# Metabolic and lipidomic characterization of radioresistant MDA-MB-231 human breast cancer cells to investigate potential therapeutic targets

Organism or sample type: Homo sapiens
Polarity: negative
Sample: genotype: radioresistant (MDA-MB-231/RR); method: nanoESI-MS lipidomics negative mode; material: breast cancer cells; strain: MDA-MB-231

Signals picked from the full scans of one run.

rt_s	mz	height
34	559.8	4.6e3
34	831.4	4.4e3
34	1014.5	4.0e3
34	599.6	3.4e3
34	1086.0	2.9e3
34	595.0	6.5e3
34	784.1	4.2e3
34	887.9	3.7e3
34	610.9	6.2e3
34	666.1	5.9e3
34	550.2	5.0e3
34	864.7	3.8e3
34	596.9	3.3e3
34	1065.3	3.2e3
34	820.4	3.0e3
34	616.4	5.6e3
34	539.5	4.3e3
34	558.1	4.0e3
34	758.3	4.0e3
34	598.2	3.8e3
34	749.6	3.5e3
34	749.4	3.1e3
34	816.6	2.9e3
35	587.9	5.9e3
35	538.1	5.3e3
35	818.5	5.2e3
35	666.2	5.2e3
35	559.4	4.4e3
35	1066.2	4.0e3
35	631.3	3.8e3
35	551.2	3.7e3
35	776.5	3.4e3
35	759.0	3.4e3
35	886.5	6.8e3
35	819.5	4.8e3
35	835.6	4.5e3
35	762.5	4.0e3
35	551.3	3.3e3
35	634.3	3.1e3
35	558.6	6.3e3
35	587.7	6.0e3
35	606.6	5.8e3
35	595.7	4.7e3
35	1088.3	4.7e3
35	567.5	4.5e3
35	640.0	3.9e3
35	764.5	3.3e3
35	630.5	3.3e3
35	1087.8	3.2e3
35	808.1	6.8e3
35	593.3	4.5e3
35	748.8	4.4e3
35	758.6	3.5e3
35	859.5	3.2e3
35	1072.2	3.2e3
35	722.4	3.0e3
35	911.7	3.0e3
35	792.5	2.9e3
35	722.6	4.1e3
35	773.8	3.4e3
35	791.4	3.2e3
35	1037.2	3.1e3
35	1038.8	2.9e3
35	592.0	6.2e3
35	567.2	5.7e3
35	609.6	5.4e3
35	863.6	5.1e3
35	748.5	5.0e3
35	534.5	4.9e3
35	1068.2	3.4e3
35	757.8	3.0e3
35	576.2	5.3e3
35	806.7	4.0e3
35	600.1	3.9e3
35	579.1	3.7e3
35	640.1	2.9e3
35	819.4	3.9e3
35	558.2	3.7e3
36	761.1	5.9e3
36	632.2	5.1e3
36	580.4	3.9e3
36	1060.8	3.0e3
36	595.2	6.1e3
36	534.2	4.3e3
36	617.1	3.7e3
36	606.1	3.5e3
36	600.3	3.5e3
36	578.4	6.6e3
36	538.9	5.7e3
36	561.4	5.5e3
36	789.0	5.4e3
36	747.7	6.5e3
36	557.5	4.0e3
36	612.2	5.9e3
36	628.3	2.9e3
36	567.8	5.0e3
36	568.3	6.9e3
36	582.0	4.3e3
36	831.7	3.7e3
37	536.4	6.0e3
37	576.0	4.6e3
37	1038.5	3.4e3
37	618.0	3.0e3
37	580.1	4.4e3
37	761.6	4.3e3
37	758.4	3.9e3
37	834.6	4.7e3
37	1057.7	3.1e3
37	509.1	4.7e3
37	593.1	4.6e3
37	1064.5	3.2e3
37	560.7	6.3e3
37	608.8	5.9e3
37	818.4	5.0e3
37	624.1	3.1e3
37	533.9	3.1e3
37	511.1	4.6e3
37	552.1	3.6e3
37	632.9	3.1e3
37	567.2	5.6e3
37	863.7	4.5e3
37	748.7	4.0e3
37	633.1	3.4e3
37	587.5	4.4e3
37	759.1	3.4e3
38	608.5	6.6e3
38	609.3	5.8e3
38	759.6	5.8e3
38	1041.3	3.4e3
38	766.5	3.3e3
38	508.8	4.3e3
38	558.0	3.6e3
38	634.1	3.0e3
38	550.1	4.6e3
38	551.0	3.6e3
38	616.8	3.4e3
38	508.6	3.3e3
38	559.0	7.0e3
38	789.6	4.8e3
38	615.4	4.3e3
38	591.2	3.5e3
38	748.2	3.0e3
38	579.6	3.0e3
38	774.4	2.9e3
38	806.9	4.7e3
38	758.5	3.6e3
38	539.2	5.3e3
38	816.4	3.1e3
38	612.1	7.0e3
38	590.1	5.5e3
38	592.1	5.1e3
38	614.0	5.0e3
38	612.5	4.8e3
38	618.1	4.0e3
38	558.1	3.8e3
38	762.4	3.7e3
38	667.1	3.3e3
39	596.2	6.7e3
39	511.0	4.6e3
39	590.9	3.4e3
39	1060.7	3.0e3
39	718.6	5.6e3
39	785.1	5.0e3
39	639.9	3.8e3
39	568.1	6.7e3
39	559.4	5.9e3
39	807.6	5.6e3
39	552.2	3.9e3
39	604.7	2.9e3
39	590.4	4.2e3
39	598.1	3.7e3
39	539.1	6.4e3
39	887.6	4.8e3
39	761.7	4.6e3
39	886.3	4.5e3
39	719.6	3.9e3
39	578.9	3.5e3
39	540.2	3.7e3
39	750.7	3.3e3
39	1066.7	3.1e3
39	609.4	6.1e3
39	616.4	5.3e3
39	818.6	4.7e3
39	819.5	4.0e3
39	631.3	3.4e3
39	611.8	5.1e3
39	558.3	4.9e3
39	550.1	4.7e3
39	640.0	3.1e3
39	744.6	3.1e3
40	616.0	7.1e3
40	607.8	4.7e3
40	835.6	3.8e3
40	577.2	3.7e3
40	1040.4	3.4e3
40	886.6	6.7e3
40	557.0	4.9e3
40	536.2	7.0e3
40	718.6	5.7e3
40	613.9	4.7e3
40	632.9	3.8e3
40	863.5	3.4e3
40	642.2	3.2e3
40	534.3	4.7e3
40	577.3	4.1e3
40	599.1	3.3e3
40	633.2	3.2e3
40	556.6	3.1e3
40	593.5	3.0e3
40	785.0	6.1e3
40	630.2	4.4e3
40	784.4	3.4e3
40	774.4	3.2e3
40	538.1	5.9e3
40	579.7	3.5e3
40	596.8	2.9e3
40	760.6	5.7e3
40	757.9	3.8e3
41	509.0	4.8e3
41	606.5	4.8e3
41	599.9	3.9e3
41	593.4	3.3e3
41	534.4	3.8e3
41	836.5	3.3e3
41	818.1	3.2e3
41	887.2	2.9e3
41	580.3	5.3e3
41	718.6	5.7e3
41	511.2	4.4e3
41	509.6	3.1e3
41	1062.2	2.9e3
41	578.0	6.9e3
41	583.3	6.7e3
41	864.5	3.3e3
41	604.9	3.0e3
41	566.4	6.3e3
41	552.2	4.3e3
41	721.5	3.7e3
41	510.7	3.4e3
41	582.1	5.2e3
42	759.7	6.2e3
42	719.6	3.5e3
42	844.4	3.0e3
42	567.5	4.4e3
42	578.3	6.2e3
42	566.9	5.4e3
42	616.9	4.2e3
42	549.2	3.0e3
42	558.9	7.1e3
42	568.3	5.7e3
42	630.7	3.9e3
42	581.2	3.5e3
42	557.7	3.0e3
42	632.6	2.9e3
42	568.2	6.5e3
42	612.9	5.2e3
42	632.2	4.3e3
42	539.3	5.9e3
42	595.4	5.1e3
42	758.8	3.4e3
42	533.0	3.0e3
42	595.1	6.5e3
42	593.6	6.3e3
42	538.2	6.1e3
42	614.0	4.1e3
42	605.8	3.3e3
43	608.2	7.0e3
43	540.1	3.3e3
43	886.6	4.7e3
43	589.1	3.6e3
43	819.6	3.4e3
43	807.1	5.5e3
43	808.5	5.3e3
43	597.3	3.6e3
43	805.9	3.3e3
43	666.0	3.2e3
43	1068.0	3.0e3
43	593.1	3.8e3
43	561.1	7.0e3
43	534.6	4.4e3
43	863.7	3.5e3
43	577.7	5.2e3
43	580.4	4.2e3
43	819.4	4.1e3
43	775.5	3.1e3
43	722.6	2.9e3
43	508.6	2.9e3
43	592.1	7.1e3
43	558.7	5.7e3
43	550.5	4.4e3
43	593.4	6.2e3
43	606.6	5.4e3
44	608.5	6.1e3
44	567.1	4.8e3
44	540.1	4.3e3
44	639.9	3.8e3
44	634.0	3.0e3
44	587.9	5.4e3
44	511.1	4.8e3
44	550.1	4.5e3
44	556.8	4.5e3
44	510.0	3.0e3
44	628.0	3.0e3
44	1061.4	2.9e3
44	509.1	5.6e3
44	886.5	5.6e3
44	538.3	5.1e3
44	719.6	3.8e3
44	1064.7	3.4e3
44	510.6	3.0e3
44	551.1	3.5e3
44	558.5	7.0e3
44	557.0	5.6e3
44	887.5	5.4e3
44	1014.4	3.5e3
44	790.0	3.2e3
44	592.8	3.2e3
44	621.2	3.0e3
44	773.6	2.9e3
44	606.8	5.3e3
44	718.5	4.6e3
44	615.0	4.1e3
44	549.6	3.2e3
44	612.5	5.1e3
44	666.2	4.7e3
44	552.2	4.0e3
44	887.8	3.0e3
45	511.2	5.3e3
45	576.0	4.9e3
45	580.3	4.8e3
45	600.2	3.8e3
45	719.5	3.6e3
45	635.3	2.9e3
45	758.1	3.5e3
45	748.7	5.8e3
45	1068.5	3.0e3
45	1030.3	3.0e3
45	774.7	3.0e3
45	559.0	6.4e3
45	539.3	5.4e3
45	567.8	5.1e3
45	538.7	4.9e3
45	614.0	4.8e3
45	1066.4	3.7e3
45	581.1	3.6e3
45	596.2	6.8e3
45	534.7	6.8e3
45	784.1	5.5e3
45	640.1	4.5e3
45	1085.8	3.5e3
45	641.9	3.4e3
45	861.6	3.3e3
45	864.6	2.9e3
45	580.1	5.5e3
45	833.6	4.1e3
45	552.0	4.0e3
45	837.4	3.6e3
45	592.7	3.5e3
45	667.2	3.1e3
46	718.5	6.8e3
46	887.6	6.0e3
46	567.0	5.5e3
46	1040.4	4.0e3
46	775.6	4.0e3
46	1066.0	3.7e3
46	836.6	3.6e3
46	791.4	2.9e3
46	808.9	5.4e3
46	579.0	5.2e3
46	759.2	5.0e3
46	863.5	4.7e3
46	630.7	4.5e3
46	632.1	4.4e3
46	626.2	4.2e3
46	588.9	3.9e3
46	632.8	3.8e3
46	618.2	3.6e3
46	833.8	3.2e3
46	1087.3	3.0e3
46	613.9	5.1e3
46	806.7	4.9e3
46	805.7	4.3e3
46	575.8	4.1e3
46	597.3	3.7e3
46	561.3	7.1e3
46	806.2	4.6e3
46	599.9	4.2e3
46	591.2	4.1e3
46	558.1	3.9e3
46	509.3	3.5e3
46	590.9	3.2e3
46	595.1	7.0e3
46	589.8	4.8e3
46	888.5	3.4e3
46	1087.5	3.1e3
46	632.4	4.2e3
46	758.1	4.1e3
46	642.1	3.4e3
46	1059.1	3.2e3
46	592.1	6.7e3
